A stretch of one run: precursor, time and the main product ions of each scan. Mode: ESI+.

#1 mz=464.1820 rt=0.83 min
298.1072 (9)  276.0956 (11)  270.1066 (12)  244.0918 (72)  227.0659 (37)  226.0836 (12)  221.0984 (13)  216.1220 (20)  216.1000 (17)  210.0399 (13)  209.0544 (15)  199.0697 (11)  198.1082 (8)  184.0713 (10)  182.0428 (9)  150.0572 (29)  133.0600 (100)  133.0320 (9)  129.0636 (8)  104.0536 (8)  98.0255 (10)  88.0399 (20)

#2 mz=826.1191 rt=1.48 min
644.0084 (5)  623.0336 (13)  622.0281 (100)  205.0963 (16)  203.0513 (9)  189.0744 (7)  188.0702 (30)

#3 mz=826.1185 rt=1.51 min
644.0135 (5)  623.0320 (14)  622.0292 (100)  205.0965 (13)  203.0526 (12)  189.0735 (8)  188.0698 (29)

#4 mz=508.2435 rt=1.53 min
409.1686 (6)  403.2014 (17)  377.1965 (5)  375.2083 (29)  345.1814 (8)  311.2068 (6)  305.1365 (9)  304.1337 (56)  276.1745 (7)  249.0644 (7)  248.1161 (6)  247.1098 (54)  240.1317 (21)  230.0831 (24)  212.1435 (12)  205.1147 (5)  205.0644 (26)  183.1126 (19)  167.0921 (7)  166.0851 (100)  157.0948 (11)  155.1154 (7)

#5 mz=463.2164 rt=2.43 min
449.1974 (19)  436.2136 (23)  422.2027 (18)  421.1999 (48)  409.1812 (9)  408.1906 (16)  391.2013 (23)  375.2366 (15)  350.2004 (13)  338.1701 (100)  319.1679 (15)  308.1743 (10)  266.1074 (16)  244.1272 (18)  241.1140 (33)  147.0771 (12)  70.0649 (21)

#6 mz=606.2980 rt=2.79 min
552.2622 (5)  357.2083 (5)  321.1784 (8)  317.1707 (10)  311.1956 (7)  299.1575 (15)  293.1872 (8)  291.1322 (6)  281.1476 (19)  279.1382 (5)  263.1770 (6)  251.1401 (7)  248.1476 (7)  245.1326 (11)  244.1282 (100)  231.1149 (6)  230.1143 (34)  227.1015 (8)  216.1230 (6)  204.0862 (8)  194.1181 (6)  147.0772 (11)

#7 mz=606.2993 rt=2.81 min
357.2021 (4)  339.1881 (5)  329.2063 (5)  321.1818 (7)  317.1693 (13)  311.1971 (8)  309.1422 (5)  299.1620 (7)  293.1861 (10)  291.1689 (6)  281.1479 (15)  279.1339 (8)  263.1758 (7)  251.1407 (5)  248.1491 (9)  245.1323 (10)  244.1291 (100)  231.1158 (4)  230.1120 (36)  204.0866 (6)  147.0760 (13)

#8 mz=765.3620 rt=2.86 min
765.3591 (78)  747.3415 (20)  647.3056 (19)  646.3016 (40)  628.2924 (42)  535.2712 (28)  533.2215 (43)  517.2610 (24)  515.2095 (40)  458.2007 (19)  446.1899 (28)  428.1773 (35)  398.2032 (24)  318.1312 (29)  303.1297 (50)  302.1728 (19)  300.1191 (28)  285.1193 (51)  231.0969 (100)  216.0976 (62)  203.1025 (34)  198.0870 (23)

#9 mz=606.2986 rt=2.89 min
339.1925 (5)  329.2085 (7)  321.1804 (14)  317.1704 (9)  311.1967 (12)  309.1435 (8)  299.1607 (6)  293.1858 (15)  291.1689 (9)  281.1491 (10)  279.1347 (5)  263.1743 (13)  251.1394 (8)  248.1498 (15)  245.1310 (12)  244.1288 (100)  231.1159 (9)  230.1131 (59)  227.1028 (5)  216.1228 (6)  198.1124 (6)  147.0760 (11)

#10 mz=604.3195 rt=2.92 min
602.3459 (6)  329.2062 (6)  321.1789 (15)  317.1713 (10)  311.1962 (14)  299.1608 (8)  293.1855 (20)  291.1712 (10)  281.1493 (11)  263.1744 (14)  251.1411 (6)  248.1480 (12)  245.1310 (10)  244.1289 (100)  231.1172 (8)  230.1336 (23)  230.1129 (54)  227.1007 (6)  216.1223 (6)  204.0870 (8)  198.1121 (7)  147.0765 (14)

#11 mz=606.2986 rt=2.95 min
321.1807 (5)  317.1708 (8)  317.1201 (7)  309.1470 (4)  299.1606 (7)  293.1856 (6)  281.1495 (12)  263.1759 (4)  251.1398 (10)  248.1472 (5)  245.1313 (11)  244.1288 (100)  231.1157 (5)  230.1369 (9)  230.1133 (22)  227.1024 (4)  204.0855 (6)  147.0768 (13)

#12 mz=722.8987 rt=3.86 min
245.1316 (13)  244.1287 (100)  227.1021 (5)  147.0760 (19)

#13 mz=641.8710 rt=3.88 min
245.1316 (13)  244.1287 (100)  227.1022 (7)  216.0980 (4)  201.1229 (8)  173.1280 (14)  147.0759 (22)

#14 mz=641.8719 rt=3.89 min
245.1321 (13)  244.1288 (100)  227.1022 (7)  216.0980 (5)  201.1229 (8)  173.1281 (16)  147.0759 (25)  130.0492 (5)  70.0652 (5)

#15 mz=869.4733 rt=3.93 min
869.4723 (78)  738.4246 (16)  737.4196 (44)  709.4262 (11)  700.3705 (34)  699.3670 (100)  682.3415 (13)  625.3385 (26)  624.3355 (68)  596.3401 (17)  568.3173 (10)  567.3137 (31)  526.2672 (9)  525.2665 (30)  474.2554 (8)  455.2332 (18)  454.2300 (69)  426.2351 (15)  356.1646 (15)  355.1612 (86)  226.1185 (54)  198.1248 (9)

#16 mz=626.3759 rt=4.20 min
626.3768 (10)  624.0311 (15)  623.0317 (62)  499.2689 (9)  442.3015 (22)  369.2496 (17)  360.1931 (9)  341.2549 (10)  330.2224 (10)  329.2179 (62)  311.2072 (23)  263.1382 (11)  261.1231 (27)  256.1651 (25)  233.1286 (20)  231.1525 (9)  230.1494 (66)  212.1391 (13)  185.1640 (9)  183.1487 (9)  129.1017 (100)  84.0805 (12)

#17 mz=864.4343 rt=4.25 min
837.9226 (19)  837.4207 (12)  822.9189 (9)  822.4151 (12)  652.8409 (10)  390.1771 (24)  379.1858 (9)  371.1594 (25)  361.1743 (14)  343.1638 (40)  341.1489 (22)  313.1550 (32)  245.1291 (13)  244.1284 (100)  243.1079 (26)  234.1331 (10)  233.1274 (8)  217.1327 (12)  216.1222 (13)  187.1067 (8)  147.0760 (9)  129.1016 (9)

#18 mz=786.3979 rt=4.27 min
652.8441 (16)  652.3419 (16)  530.7818 (6)  530.2830 (8)  424.1856 (6)  390.1768 (17)  360.1908 (8)  263.1385 (18)  261.1229 (10)  245.1292 (30)  244.1287 (100)  243.1081 (28)  235.1435 (25)  233.1276 (7)  226.0820 (8)  218.1355 (6)  217.1328 (37)  187.1066 (6)  147.0760 (14)  136.0752 (21)  132.0765 (7)  70.0652 (6)

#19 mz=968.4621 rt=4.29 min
966.4942 (9)  965.4905 (16)  950.4492 (9)  915.4328 (11)  914.4287 (23)  884.4199 (7)  671.3275 (6)  670.3244 (14)  561.2737 (7)  560.2702 (24)  490.2367 (21)  489.2341 (77)  444.2128 (6)  427.2055 (9)  426.2022 (30)  396.1917 (12)  392.1817 (9)  355.1645 (12)  327.1697 (14)  246.1159 (11)  245.1133 (100)  217.1318 (6)

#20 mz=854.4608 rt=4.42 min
854.4598 (100)  821.4546 (11)  732.3940 (11)  731.8922 (22)  731.3920 (26)  696.8756 (15)  696.3737 (34)  695.8725 (41)  674.3851 (10)  574.3134 (24)  573.8121 (38)  326.1718 (15)  318.1815 (23)  316.1659 (13)  248.1473 (11)  247.1441 (65)  245.1283 (26)  227.1026 (18)  219.1490 (55)  217.1334 (42)  169.0970 (19)  120.0806 (29)

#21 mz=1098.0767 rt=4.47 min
1098.0760 (45)  1060.5693 (12)  1059.5659 (13)  891.4626 (11)  871.4761 (8)  839.4537 (8)  838.4495 (15)  728.3968 (19)  710.3875 (9)  629.3273 (12)  611.3199 (9)  609.3430 (8)  595.3319 (14)  594.3271 (49)  516.2450 (8)  365.2204 (18)  337.2245 (9)  245.1315 (17)  244.1300 (100)  230.1142 (16)  200.1039 (19)  147.0765 (8)

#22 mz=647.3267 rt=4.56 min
415.2379 (7)  336.0648 (4)  335.0637 (41)  334.0672 (69)  333.0648 (100)  263.1386 (4)  211.1451 (8)  205.0996 (5)  183.1496 (12)  129.1015 (6)  70.0646 (6)

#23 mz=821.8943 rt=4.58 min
714.3848 (5)  588.3027 (4)  374.1732 (4)  369.1136 (6)  359.1292 (6)  341.1191 (4)  339.1018 (5)  326.1733 (5)  311.1075 (7)  264.1436 (17)  263.1403 (100)  261.0910 (5)  245.1294 (7)  233.0970 (9)  226.1556 (8)  217.1350 (11)  209.0929 (6)  185.0926 (6)  166.0863 (12)  120.0810 (4)  70.0656 (6)

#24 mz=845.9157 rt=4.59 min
819.4016 (14)  818.8986 (14)  444.2175 (11)  426.2056 (29)  396.1945 (12)  373.1748 (9)  365.2184 (12)  355.1663 (21)  345.1808 (15)  327.1725 (34)  325.1582 (15)  297.1601 (22)  264.1255 (12)  263.1396 (10)  247.1459 (15)  245.1308 (21)  244.1293 (100)  227.1032 (11)  219.1490 (16)  217.1345 (22)  147.0760 (15)  120.0816 (9)

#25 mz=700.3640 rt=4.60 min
676.3711 (15)  673.3469 (13)  410.7101 (13)  351.2060 (13)  345.1828 (14)  327.1733 (25)  326.1722 (35)  318.1824 (21)  297.1613 (28)  264.1250 (12)  248.1486 (12)  247.1449 (81)  245.1295 (33)  227.1033 (44)  220.1529 (13)  219.1500 (100)  217.1340 (61)  204.1350 (14)  199.1094 (13)  169.0972 (26)  141.1029 (14)  120.0811 (68)

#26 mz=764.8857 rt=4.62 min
632.8125 (13)  606.2962 (17)  597.2916 (14)  475.2318 (17)  442.2143 (15)  327.1727 (14)  326.1730 (28)  318.1820 (29)  316.1668 (15)  248.1478 (15)  247.1451 (90)  245.1301 (60)  244.1296 (100)  227.1033 (43)  220.1528 (16)  219.1499 (90)  217.1343 (71)  169.0971 (29)  147.0766 (21)  141.1019 (13)  120.0809 (56)  70.0660 (15)

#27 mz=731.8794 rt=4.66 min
610.3432 (5)  609.3425 (10)  594.3259 (8)  571.2764 (5)  541.2689 (5)  408.2126 (10)  399.2050 (6)  378.2033 (7)  365.2199 (16)  338.2268 (4)  337.2245 (21)  309.1457 (7)  281.1505 (4)  279.1346 (5)  252.1349 (6)  245.1291 (5)  231.1164 (11)  230.1139 (100)  213.0872 (10)  183.1495 (12)  155.0817 (7)  70.0655 (6)

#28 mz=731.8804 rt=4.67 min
610.3442 (4)  609.3411 (9)  594.3276 (6)  571.2776 (5)  408.2139 (11)  399.2052 (6)  378.2052 (7)  365.2198 (15)  337.2245 (21)  327.1566 (5)  309.1462 (7)  281.1498 (5)  279.1349 (5)  252.1361 (5)  245.1294 (6)  231.1171 (13)  230.1141 (100)  217.1338 (5)  213.0879 (12)  183.1492 (11)  155.0821 (8)  70.0657 (8)

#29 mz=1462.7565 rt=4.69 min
1462.7527 (13)  1446.7495 (8)  1445.7473 (15)  1444.7412 (22)  1301.7017 (7)  1300.6959 (8)  1002.5171 (6)  1001.5135 (12)  840.4553 (4)  839.4529 (15)  838.4507 (39)  610.3456 (7)  609.3408 (16)  596.3329 (6)  595.3329 (32)  594.3274 (100)  365.2185 (16)  337.2263 (8)

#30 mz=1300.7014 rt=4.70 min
1300.7007 (88)  1072.5952 (9)  1071.5928 (14)  1002.5168 (5)  1001.5137 (9)  840.4559 (4)  839.4525 (17)  838.4494 (37)  707.3804 (6)  610.3453 (5)  609.3417 (14)  596.3320 (6)  595.3298 (33)  594.3270 (100)  577.3012 (5)  463.2575 (5)  366.2229 (5)  365.2197 (23)  337.2246 (12)  300.1924 (8)  230.1138 (7)

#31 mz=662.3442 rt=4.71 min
617.3122 (7)  616.3082 (19)  594.3266 (6)  512.2496 (6)  430.7177 (9)  365.2188 (6)  337.2249 (8)  301.1949 (7)  300.1922 (39)  255.1699 (6)  245.1284 (6)  235.1441 (10)  231.1169 (7)  230.1138 (54)  217.1337 (12)  213.0872 (8)  202.1267 (10)  201.1236 (100)  174.1316 (9)  173.1285 (95)  136.0755 (20)  70.0653 (5)

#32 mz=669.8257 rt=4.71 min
669.8253 (67)  664.3202 (15)  662.3160 (24)  661.8147 (49)  661.3124 (65)  626.3253 (30)  625.8210 (78)  625.3196 (100)  613.3074 (11)  612.8076 (20)  612.3121 (11)  610.3164 (9)  542.2770 (26)  541.7767 (55)  541.2752 (94)  526.2690 (15)  498.7358 (7)  473.2779 (9)  436.2046 (11)  394.1958 (8)  201.1237 (24)  173.1284 (30)

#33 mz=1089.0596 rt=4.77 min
1089.0605 (16)  1085.9606 (10)  1085.6066 (29)  1085.2773 (25)  1084.9408 (20)  827.4319 (17)  782.4733 (10)  732.4310 (11)  677.3214 (9)  655.3444 (14)  583.3236 (10)  412.2187 (9)  245.1843 (9)  245.1151 (25)  244.1297 (100)  226.1191 (11)  215.1391 (9)  201.1219 (13)  200.1038 (15)  173.1279 (12)  147.0772 (13)  129.1019 (9)

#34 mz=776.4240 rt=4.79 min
726.4217 (8)  725.4195 (16)  707.4080 (9)  626.3475 (8)  608.3394 (6)  584.3258 (11)  583.3235 (30)  555.3289 (6)  472.2939 (6)  455.2642 (12)  397.2464 (6)  395.2645 (7)  355.1596 (6)  342.1811 (10)  331.1621 (13)  298.1747 (5)  296.1973 (17)  246.1160 (12)  245.1127 (100)  230.1131 (17)  197.1277 (14)  169.1341 (6)

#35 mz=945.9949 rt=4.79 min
776.4299 (4)  655.3401 (8)  609.3386 (8)  408.2105 (5)  394.2084 (4)  365.2186 (9)  337.2230 (6)  299.1349 (6)  281.1240 (5)  245.1312 (13)  244.1285 (100)  147.0760 (10)

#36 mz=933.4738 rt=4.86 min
816.4335 (5)  734.3746 (5)  733.8695 (7)  652.8419 (6)  652.3396 (8)  563.2696 (13)  408.1896 (5)  401.2097 (10)  400.2070 (50)  302.1411 (10)  301.1386 (57)  274.1475 (5)  273.1437 (32)  245.1308 (19)  244.1280 (100)  217.1318 (5)  147.0756 (10)

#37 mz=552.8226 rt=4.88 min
529.3456 (8)  514.3694 (15)  401.2862 (21)  371.1904 (12)  334.1757 (7)  288.2018 (20)  271.1756 (14)  258.1073 (16)  253.1642 (10)  243.1330 (11)  240.0967 (10)  221.0910 (27)  215.1378 (11)  214.1532 (8)  197.1286 (6)  194.0992 (13)  193.0961 (100)  175.1182 (7)  137.0782 (9)  136.0748 (86)  129.0645 (5)  86.0962 (34)

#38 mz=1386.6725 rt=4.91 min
1386.6687 (72)  1160.5299 (28)  1159.5249 (69)  1158.5210 (100)  1130.5236 (8)  1060.4597 (15)  1059.4561 (25)  996.4620 (7)  995.4583 (12)  925.4274 (9)  924.4248 (16)  897.3929 (11)  896.3939 (24)  825.3575 (12)  734.3322 (11)  733.3270 (21)  663.2983 (7)  662.2909 (14)  547.2493 (10)  499.2299 (15)  313.1494 (12)  229.1542 (10)

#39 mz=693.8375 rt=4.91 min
662.2928 (8)  634.2969 (4)  499.2283 (6)  471.2342 (5)  313.1494 (13)  230.1563 (14)  229.1535 (100)  207.1121 (10)  136.0746 (22)  70.0651 (5)

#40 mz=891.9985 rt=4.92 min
891.9985 (65)  730.3743 (20)  681.9158 (19)  681.4155 (17)  617.2918 (10)  422.1734 (14)  421.1699 (59)  404.1452 (11)  342.2374 (40)  326.1714 (10)  310.2108 (11)  293.1300 (16)  292.1277 (100)  275.1016 (21)  264.1335 (11)  258.1078 (17)  211.1439 (21)  197.1275 (27)  183.1490 (14)  181.0967 (41)  169.1326 (20)  136.0749 (58)

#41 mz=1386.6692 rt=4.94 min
1386.6672 (64)  1160.5278 (21)  1159.5262 (61)  1158.5201 (100)  1152.5663 (7)  1060.4600 (15)  1059.4508 (22)  996.4686 (7)  995.4604 (10)  925.4258 (10)  924.4191 (17)  897.3929 (11)  896.3940 (23)  826.3530 (7)  825.3512 (14)  734.3301 (7)  733.3287 (21)  662.2933 (13)  547.2487 (13)  499.2281 (12)  313.1503 (13)  229.1519 (12)

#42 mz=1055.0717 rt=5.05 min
1055.0712 (13)  1053.5447 (52)  1052.5420 (73)  942.0095 (18)  941.5083 (31)  941.0068 (31)  888.4666 (10)  887.4636 (18)  807.4088 (13)  806.4057 (26)  737.3748 (11)  736.3719 (43)  735.3686 (91)  570.2902 (20)  562.3002 (17)  492.2517 (28)  491.2484 (100)  471.2224 (16)  326.1698 (35)  245.1153 (26)  227.1014 (29)  217.1325 (13)

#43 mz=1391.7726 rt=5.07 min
1261.7410 (8)  1260.7366 (22)  1259.7334 (32)  1160.6638 (5)  1033.6095 (5)  1032.6052 (8)  941.0077 (5)  926.4963 (7)  865.4756 (7)  829.4343 (9)  828.4311 (34)  827.4273 (76)  638.3497 (7)  584.3257 (11)  583.3224 (33)  455.2643 (7)  373.1703 (8)  355.1595 (6)  342.1803 (5)  246.1147 (12)  245.1120 (100)

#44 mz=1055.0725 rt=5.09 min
1055.0715 (44)  1053.5442 (14)  1052.5427 (20)  942.5117 (23)  942.0106 (56)  941.5091 (99)  941.0071 (100)  849.4096 (14)  828.4310 (13)  827.4278 (28)  819.4564 (17)  818.9542 (18)  736.3720 (14)  735.3686 (29)  583.3221 (19)  491.2486 (37)  326.1704 (16)  308.1957 (12)  245.1125 (80)  228.1333 (17)  227.1017 (14)  200.1382 (29)

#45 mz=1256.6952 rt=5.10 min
1063.0560 (8)  1062.5575 (9)  1032.6071 (11)  926.4941 (10)  829.4312 (12)  828.4303 (45)  827.4268 (100)  654.3632 (13)  653.3597 (37)  638.3495 (9)  636.3413 (8)  635.3492 (13)  584.3253 (19)  583.3222 (55)  455.2625 (13)  453.2433 (14)  373.1699 (11)  355.1604 (9)  342.1800 (7)  340.1611 (10)  246.1150 (10)  245.1118 (88)

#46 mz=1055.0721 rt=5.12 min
1055.0710 (41)  943.0109 (8)  942.5115 (24)  942.0099 (56)  941.5081 (100)  941.0067 (97)  932.5093 (8)  849.4084 (16)  828.4290 (12)  827.4272 (28)  819.9562 (9)  819.4557 (17)  818.9552 (21)  638.3490 (9)  583.3216 (18)  355.1600 (8)  325.1855 (8)  308.1954 (13)  246.1151 (9)  245.1119 (79)  228.1331 (18)  200.1382 (32)

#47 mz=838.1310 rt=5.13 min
834.4713 (6)  828.4256 (8)  827.4282 (13)  654.3635 (6)  653.3572 (13)  638.3455 (9)  635.3479 (9)  584.3248 (11)  583.3201 (33)  472.2876 (7)  455.2647 (14)  453.2441 (17)  342.1801 (13)  340.1596 (16)  296.1943 (7)  246.1164 (10)  245.1120 (100)  230.1111 (8)  226.1169 (10)  197.1281 (7)  169.1329 (6)  70.0654 (6)

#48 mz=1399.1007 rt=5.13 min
1259.7316 (21)  1063.0553 (25)  1062.5504 (26)  1056.0768 (16)  1055.5740 (42)  1055.0726 (73)  1054.5743 (43)  942.5098 (26)  942.0106 (48)  941.5072 (91)  941.0068 (100)  849.4041 (15)  828.4332 (28)  827.4255 (79)  818.9523 (14)  583.3215 (22)  455.2627 (14)  341.1792 (27)  308.1954 (15)  245.1123 (79)  228.1338 (16)  200.1381 (28)

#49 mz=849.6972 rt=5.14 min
526.2675 (6)  479.2775 (5)  478.2751 (19)  395.2271 (9)  367.2328 (4)  366.1945 (7)  365.1918 (33)  347.1817 (8)  342.1832 (21)  341.1803 (100)  296.1595 (7)  278.1481 (7)  251.1488 (8)  245.1271 (8)  244.1280 (53)  223.1537 (5)  211.1432 (5)  195.1118 (4)  147.0749 (8)  120.0795 (13)  110.0707 (9)

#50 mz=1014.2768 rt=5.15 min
640.3636 (4)  526.2685 (5)  488.2484 (4)  395.2268 (6)  367.2321 (5)  342.1830 (19)  341.1801 (100)  296.1578 (4)  245.1297 (6)  244.1276 (33)  231.1688 (5)  187.1429 (8)  136.0747 (5)  120.0802 (9)

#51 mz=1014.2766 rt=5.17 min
730.9529 (5)  526.2662 (5)  488.2491 (5)  441.3061 (5)  421.1703 (5)  395.2280 (6)  367.2323 (5)  342.1831 (19)  341.1802 (100)  292.1281 (7)  258.1075 (6)  245.1281 (5)  244.1279 (31)  231.1691 (10)  215.1378 (4)  211.1427 (5)  197.1279 (6)  187.1432 (9)  169.1321 (9)  136.0748 (11)  120.0802 (14)  86.0958 (5)

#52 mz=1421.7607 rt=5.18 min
1033.6089 (5)  1032.6089 (8)  926.4974 (5)  829.4317 (7)  828.4301 (23)  827.4282 (54)  682.3911 (4)  638.3477 (5)  584.3264 (15)  583.3226 (43)  555.3287 (5)  472.2905 (5)  455.2650 (9)  373.1712 (7)  355.1595 (8)  342.1815 (7)  246.1159 (13)  245.1122 (100)

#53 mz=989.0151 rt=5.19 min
526.2659 (5)  395.2266 (5)  342.1837 (17)  341.1803 (100)  245.1245 (5)  244.1280 (30)  147.0758 (4)  120.0796 (8)

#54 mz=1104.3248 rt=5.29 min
673.3354 (9)  641.3681 (34)  640.3644 (100)  543.3106 (11)  526.2665 (13)  509.2712 (14)  500.7377 (9)  491.2598 (25)  410.2029 (25)  395.2267 (15)  393.1927 (8)  392.1924 (31)  341.1806 (15)  323.1711 (35)  296.1611 (9)  244.1278 (13)  226.1172 (9)  212.1387 (10)  187.1060 (8)  159.1116 (10)  120.0800 (15)  110.0701 (9)

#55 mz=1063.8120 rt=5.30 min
980.5178 (10)  673.3365 (13)  641.3691 (33)  640.3655 (100)  543.3127 (12)  526.2717 (18)  509.2714 (11)  492.2630 (11)  491.2612 (36)  410.2023 (30)  395.2286 (17)  393.1941 (14)  392.1921 (61)  341.1808 (37)  323.1709 (42)  296.1595 (11)  295.1387 (13)  244.1282 (14)  226.1176 (12)  212.1382 (12)  187.1069 (12)  120.0803 (22)

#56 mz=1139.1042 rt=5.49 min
787.4341 (10)  673.3350 (10)  641.3701 (35)  640.3666 (100)  543.3119 (13)  526.2695 (12)  509.2712 (10)  492.2651 (9)  491.2608 (38)  410.2030 (28)  397.2431 (9)  395.2286 (11)  393.1951 (10)  392.1922 (48)  323.1714 (37)  302.1697 (20)  284.1603 (13)  226.1184 (11)  201.1231 (26)  187.1077 (9)  173.1275 (37)  120.0807 (10)

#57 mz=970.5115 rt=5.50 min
968.7472 (12)  968.2446 (12)  806.4079 (20)  736.3762 (15)  735.3692 (37)  570.2834 (12)  492.2510 (25)  491.2491 (100)  473.2358 (11)  471.2212 (24)  326.1705 (54)  302.1510 (12)  298.1759 (11)  265.1547 (19)  245.1167 (27)  228.1039 (11)  227.1014 (70)  217.1322 (14)  201.1224 (29)  199.1076 (25)  173.1281 (12)  120.0790 (13)

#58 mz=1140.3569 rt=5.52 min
787.4344 (10)  673.3363 (9)  641.3691 (34)  640.3667 (100)  543.3134 (11)  526.2697 (10)  509.2715 (11)  492.2632 (9)  491.2611 (33)  410.2029 (25)  395.2283 (11)  393.1947 (9)  392.1925 (44)  323.1711 (34)  302.1704 (19)  295.1396 (8)  284.1598 (12)  226.1176 (9)  212.1391 (8)  201.1227 (24)  173.1281 (35)  120.0803 (11)

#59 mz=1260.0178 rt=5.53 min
1071.5925 (7)  1033.6124 (8)  1032.6074 (16)  933.5363 (5)  828.4363 (14)  827.4307 (33)  682.3975 (6)  639.3534 (7)  638.3498 (16)  585.3235 (5)  584.3286 (14)  583.3231 (50)  455.2655 (11)  409.2458 (7)  373.1737 (6)  342.1827 (10)  340.1613 (9)  300.1911 (10)  296.1967 (7)  246.1152 (11)  245.1134 (100)  169.1328 (5)

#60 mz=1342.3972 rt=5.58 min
1071.5889 (12)  1059.5385 (8)  1058.5383 (23)  1057.5397 (46)  1033.6028 (11)  1032.6129 (26)  933.5372 (8)  707.3724 (10)  638.3510 (18)  584.3250 (19)  583.3221 (56)  537.3022 (9)  476.2211 (19)  475.2221 (100)  455.2656 (17)  395.2657 (8)  340.1613 (9)  326.1704 (29)  300.1910 (11)  296.1959 (8)  245.1128 (8)  227.1028 (37)

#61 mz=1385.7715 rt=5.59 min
1261.7384 (8)  1260.7404 (14)  1259.7429 (26)  1148.6337 (9)  1148.1465 (9)  1037.5461 (8)  1036.5507 (13)  1033.6074 (15)  1032.6110 (19)  829.4405 (8)  828.4332 (34)  827.4272 (79)  638.3487 (13)  584.3235 (18)  583.3217 (52)  537.3026 (8)  455.2667 (11)  373.1730 (9)  342.1805 (9)  341.1431 (13)  246.1165 (11)  245.1136 (100)

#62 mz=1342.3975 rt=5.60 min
1072.5839 (11)  1071.5880 (12)  1058.5439 (25)  1057.5480 (44)  1032.6082 (26)  639.3480 (13)  638.3491 (25)  584.3312 (22)  583.3237 (68)  476.2253 (18)  475.2229 (100)  455.2628 (20)  409.2460 (14)  365.2208 (12)  342.1828 (12)  340.1613 (11)  326.1708 (36)  308.1987 (12)  300.1925 (17)  245.1173 (15)  227.1013 (44)  201.1219 (12)

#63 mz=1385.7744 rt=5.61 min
1260.7448 (18)  1259.7349 (27)  1148.6320 (18)  1036.5544 (26)  1033.6096 (28)  1032.6096 (35)  933.5425 (14)  829.4313 (16)  828.4308 (41)  827.4303 (82)  682.3889 (12)  640.3637 (15)  638.3439 (16)  584.3282 (23)  583.3233 (78)  455.2682 (17)  454.2356 (12)  373.1690 (15)  342.1802 (14)  246.1192 (11)  245.1138 (100)  244.1295 (12)

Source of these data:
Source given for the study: food metagenome
Instrument: maXis
Preparation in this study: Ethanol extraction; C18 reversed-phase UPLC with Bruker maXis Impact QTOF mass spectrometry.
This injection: extract: ethanol; material: food; method: C18 RP-UPLC, Bruker maXis Impact QTOF
Title: ONR - Human Diet - QTOF
Accession: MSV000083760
